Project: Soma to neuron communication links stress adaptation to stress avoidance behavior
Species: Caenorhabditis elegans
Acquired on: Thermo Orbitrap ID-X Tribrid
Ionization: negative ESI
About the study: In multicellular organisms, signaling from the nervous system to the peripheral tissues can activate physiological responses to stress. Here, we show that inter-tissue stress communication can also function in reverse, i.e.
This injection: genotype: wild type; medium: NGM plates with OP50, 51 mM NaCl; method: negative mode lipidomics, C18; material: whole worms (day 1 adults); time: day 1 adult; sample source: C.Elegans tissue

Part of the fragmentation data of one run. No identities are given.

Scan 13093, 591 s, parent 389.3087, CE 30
masses: [120.6167, 99.0450, 89.7159, 87.0089, 59.0138]
heights: [5.72, 6.49, 5.49, 5.09, 100.00]

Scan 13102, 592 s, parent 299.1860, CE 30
masses: [299.1888, 137.9121, 113.0615, 87.0088, 59.0137]
heights: [100.00, 33.35, 48.25, 86.73, 85.83]

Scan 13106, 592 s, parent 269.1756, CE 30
masses: [269.2496, 269.2126, 269.1780, 269.1427]
heights: [100.00, 79.44, 21.18, 13.05]

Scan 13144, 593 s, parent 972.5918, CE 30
masses: [584.8174, 374.2184, 326.3219, 304.9491, 263.0014, 141.0167, 135.1117]
heights: [7.01, 5.99, 6.34, 6.09, 5.89, 100.00, 7.23]

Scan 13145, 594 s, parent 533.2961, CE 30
masses: [380.3497, 353.6906, 113.0617, 99.0454, 97.0664, 59.0137]
heights: [66.50, 65.53, 86.13, 67.92, 75.29, 100.00]

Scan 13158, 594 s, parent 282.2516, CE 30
masses: [282.2516, 257.7411, 239.1636, 237.2263, 118.8635, 83.0502]
heights: [100.00, 6.38, 6.48, 6.94, 6.67, 8.28]

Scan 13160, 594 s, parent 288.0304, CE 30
masses: [228.9802, 228.0133, 227.9727, 203.9732, 185.9637, 81.0574, 59.0138]
heights: [3.87, 2.17, 16.06, 10.23, 2.98, 2.06, 100.00]

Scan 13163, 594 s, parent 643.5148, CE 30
masses: [374.5050, 163.1587]
heights: [100.00, 91.65]

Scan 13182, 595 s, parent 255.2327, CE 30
masses: [255.2324, 87.0087]
heights: [100.00, 0.79]

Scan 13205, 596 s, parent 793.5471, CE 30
masses: [734.7397, 493.9561, 304.2287, 303.2238, 302.2214, 301.2179, 283.2577, 282.2522, 281.2487, 262.1222, 258.2298, 257.2255, 216.8772, 132.9351]
heights: [22.06, 20.52, 27.59, 39.79, 70.07, 100.00, 28.61, 60.99, 49.24, 20.15, 20.57, 22.50, 22.38, 19.06]

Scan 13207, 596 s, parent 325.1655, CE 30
masses: [325.1641, 176.7919]
heights: [100.00, 54.11]

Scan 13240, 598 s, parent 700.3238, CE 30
masses: [327.2403, 268.4564, 203.5721, 138.3067]
heights: [100.00, 89.50, 93.75, 82.52]

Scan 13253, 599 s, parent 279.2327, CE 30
masses: [279.2319, 249.8361, 156.1360, 59.0137, 53.0453]
heights: [100.00, 6.40, 6.15, 7.50, 6.71]

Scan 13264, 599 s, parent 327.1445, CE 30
masses: [327.1458, 59.0139]
heights: [45.09, 100.00]

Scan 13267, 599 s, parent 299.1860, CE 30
masses: [299.1884, 217.0019, 87.0090, 76.0808, 59.0138]
heights: [100.00, 32.93, 36.99, 26.90, 80.77]

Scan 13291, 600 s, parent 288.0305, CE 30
masses: [228.9817, 227.9733, 203.9727, 185.9627, 60.0175, 59.0138]
heights: [4.50, 13.89, 12.63, 3.09, 2.91, 100.00]

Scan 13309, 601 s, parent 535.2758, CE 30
masses: [436.3202, 228.0557, 222.7719, 167.9711, 113.0606, 80.0552, 59.0138]
heights: [64.11, 67.04, 63.87, 57.57, 65.28, 57.23, 100.00]

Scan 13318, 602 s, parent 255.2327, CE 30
masses: [255.2324, 87.0087]
heights: [100.00, 0.90]

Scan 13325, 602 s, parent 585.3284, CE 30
masses: [160.0862, 159.0846]
heights: [2.86, 100.00]

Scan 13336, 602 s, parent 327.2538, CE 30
masses: [327.2563, 309.2430, 223.1754, 113.0608, 59.0137]
heights: [100.00, 16.74, 14.09, 21.84, 43.63]

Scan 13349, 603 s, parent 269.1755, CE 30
masses: [269.2492, 269.2126, 269.1767, 269.1062]
heights: [100.00, 89.60, 19.56, 9.86]

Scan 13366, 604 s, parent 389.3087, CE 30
masses: [318.7721, 113.0612, 87.0088, 59.0138]
heights: [5.68, 6.65, 8.26, 100.00]

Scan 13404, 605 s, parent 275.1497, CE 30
masses: [275.1481, 157.2064, 143.0722, 118.0549, 87.0084, 59.0140, 52.0799]
heights: [100.00, 46.14, 57.18, 39.11, 55.18, 90.87, 46.24]

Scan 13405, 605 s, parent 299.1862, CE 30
masses: [299.1891, 222.9989, 212.0180, 127.9557, 119.1021, 103.0255, 87.0088, 59.0138]
heights: [100.00, 41.54, 47.00, 53.03, 40.37, 36.53, 68.88, 74.93]

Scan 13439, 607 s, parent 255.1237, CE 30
masses: [182.9601]
heights: [100.00]

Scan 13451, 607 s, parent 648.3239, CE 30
masses: [389.2922, 370.5899, 198.2979, 182.8775, 141.8071, 113.8471, 85.2776, 78.6576]
heights: [94.97, 100.00, 95.17, 91.50, 82.32, 79.35, 83.94, 85.84]

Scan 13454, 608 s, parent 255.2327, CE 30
masses: [255.2323, 87.0085]
heights: [100.00, 0.67]

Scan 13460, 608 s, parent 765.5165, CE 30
masses: [765.5147, 660.2728, 506.3267, 480.2964, 304.2263, 303.2242, 302.2212, 301.2158, 284.2577, 283.2551, 282.2515, 281.3505, 281.2485, 279.2321, 277.2170, 266.0181, 259.2372, 258.2312, 257.2279, 196.0390, 168.0441, 140.0124]
heights: [9.74, 3.59, 5.45, 6.17, 7.70, 37.16, 38.21, 27.69, 3.87, 17.85, 33.25, 3.67, 67.33, 21.11, 100.00, 3.28, 3.59, 11.06, 8.31, 5.75, 6.56, 5.15]

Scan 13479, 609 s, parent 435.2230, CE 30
masses: [380.7182, 145.9558, 59.0137, 57.0344]
heights: [61.04, 55.37, 100.00, 60.74]

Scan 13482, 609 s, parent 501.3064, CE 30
masses: [367.8263, 68.9065, 59.0139]
heights: [25.33, 27.40, 100.00]

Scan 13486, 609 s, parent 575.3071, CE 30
masses: [317.6546, 210.1624, 123.4636, 120.7009, 113.0609, 84.8190]
heights: [100.00, 91.06, 89.94, 87.60, 88.23, 83.74]

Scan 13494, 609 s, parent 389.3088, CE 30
masses: [179.3070, 149.5789, 99.7965, 87.0087, 59.0138]
heights: [6.34, 5.18, 5.63, 7.89, 100.00]

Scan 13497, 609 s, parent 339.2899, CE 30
masses: [83.3336, 51.9356]
heights: [85.09, 100.00]

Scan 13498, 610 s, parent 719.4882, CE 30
masses: [395.9458, 270.0055, 168.0428, 82.8318, 80.4119]
heights: [65.23, 54.15, 100.00, 53.81, 51.46]

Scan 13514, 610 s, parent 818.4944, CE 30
masses: [471.6212, 301.2174, 267.2344, 148.7235]
heights: [39.92, 100.00, 56.45, 31.84]

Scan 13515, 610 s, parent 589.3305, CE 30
masses: [504.0707, 418.2078, 162.0854, 161.0807, 160.0870, 159.0845, 116.1075, 80.9659, 73.0237]
heights: [4.14, 4.50, 10.58, 54.98, 47.29, 100.00, 4.33, 4.40, 4.01]

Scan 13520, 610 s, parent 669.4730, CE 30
masses: [580.5302, 337.5880, 154.5261, 153.2690, 151.5345, 109.1766, 103.7428, 91.5538, 89.4166, 88.5818, 83.8898, 76.1092]
heights: [100.00, 88.09, 86.52, 83.74, 81.79, 80.57, 84.96, 91.41, 92.87, 91.85, 83.98, 92.48]

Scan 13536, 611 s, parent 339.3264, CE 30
masses: [339.3292, 216.2226, 208.9577]
heights: [100.00, 15.12, 15.55]

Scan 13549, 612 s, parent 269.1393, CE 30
masses: [72.9930]
heights: [100.00]

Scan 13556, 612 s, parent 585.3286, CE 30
masses: [161.0802, 160.0866, 159.0845]
heights: [18.49, 24.04, 100.00]

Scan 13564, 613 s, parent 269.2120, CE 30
masses: [269.2123, 72.9932]
heights: [100.00, 18.31]

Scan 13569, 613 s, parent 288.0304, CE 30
masses: [227.9727, 203.9742, 185.9638, 59.0138]
heights: [18.32, 13.10, 3.79, 100.00]

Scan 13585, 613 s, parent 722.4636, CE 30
masses: [277.2182, 98.5881, 82.7239]
heights: [100.00, 53.76, 56.49]

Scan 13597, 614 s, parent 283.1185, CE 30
masses: [283.1179, 239.1996]
heights: [100.00, 69.39]

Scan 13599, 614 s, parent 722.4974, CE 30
masses: [661.8049, 642.3588, 537.5175, 377.4109, 187.8629, 141.9768]
heights: [100.00, 84.47, 82.32, 95.46, 87.74, 88.43]

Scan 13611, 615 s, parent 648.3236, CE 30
masses: [638.6221, 616.9337, 266.7190, 151.2890, 118.2433, 69.5629]
heights: [90.58, 93.31, 95.80, 84.33, 100.00, 99.51]

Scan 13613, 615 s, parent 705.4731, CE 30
masses: [277.0920, 163.1481, 152.2093, 144.8790, 90.8184]
heights: [98.24, 100.00, 99.80, 96.68, 90.87]

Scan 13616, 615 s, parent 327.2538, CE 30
masses: [327.2572, 271.1901, 148.0832, 75.9550, 59.0138]
heights: [100.00, 17.58, 16.83, 15.44, 46.83]

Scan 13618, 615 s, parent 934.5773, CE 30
masses: [470.7381, 168.0857, 166.2177, 141.0168, 114.0257]
heights: [6.20, 6.08, 7.41, 100.00, 6.05]

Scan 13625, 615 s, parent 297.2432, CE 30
masses: [297.2432, 87.0086]
heights: [100.00, 3.66]

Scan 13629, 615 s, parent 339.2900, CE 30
masses: [339.2874, 224.8592, 150.8587, 138.0971, 83.0974, 79.0977]
heights: [100.00, 8.08, 7.20, 9.59, 7.59, 7.91]

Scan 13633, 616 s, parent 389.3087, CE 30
masses: [312.3967, 256.1051, 242.4580, 148.3191, 95.4679, 81.1807, 73.0294, 72.7340, 63.2912, 60.8321, 59.0138, 50.3568]
heights: [7.15, 5.75, 5.94, 5.75, 5.73, 6.00, 6.27, 6.60, 5.21, 6.85, 100.00, 6.78]

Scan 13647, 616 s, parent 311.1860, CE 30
masses: [223.2077]
heights: [100.00]

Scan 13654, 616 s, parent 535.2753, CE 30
masses: [399.4561, 380.0485, 59.0140, 57.0280]
heights: [54.00, 44.26, 100.00, 48.66]

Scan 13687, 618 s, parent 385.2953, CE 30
masses: [385.3002, 236.2470, 221.2441, 59.0138]
heights: [67.77, 32.30, 37.13, 100.00]

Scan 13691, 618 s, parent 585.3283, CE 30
masses: [160.0862, 159.0846]
heights: [2.87, 100.00]

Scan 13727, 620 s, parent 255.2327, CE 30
masses: [255.2605, 255.2324, 255.1967, 255.1604]
heights: [1.67, 100.00, 13.00, 1.49]

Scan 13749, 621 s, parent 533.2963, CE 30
masses: [365.2910, 256.1060, 213.9273, 163.1118, 131.0259, 116.1037, 59.0139]
heights: [52.59, 55.37, 53.42, 53.12, 52.54, 57.57, 100.00]

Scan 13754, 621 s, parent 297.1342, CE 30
masses: [269.7611]
heights: [100.00]

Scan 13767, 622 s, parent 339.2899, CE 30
masses: [339.2871, 306.8272, 267.7501, 205.9339, 142.0248, 133.9248]
heights: [100.00, 7.59, 6.98, 7.23, 8.11, 7.17]
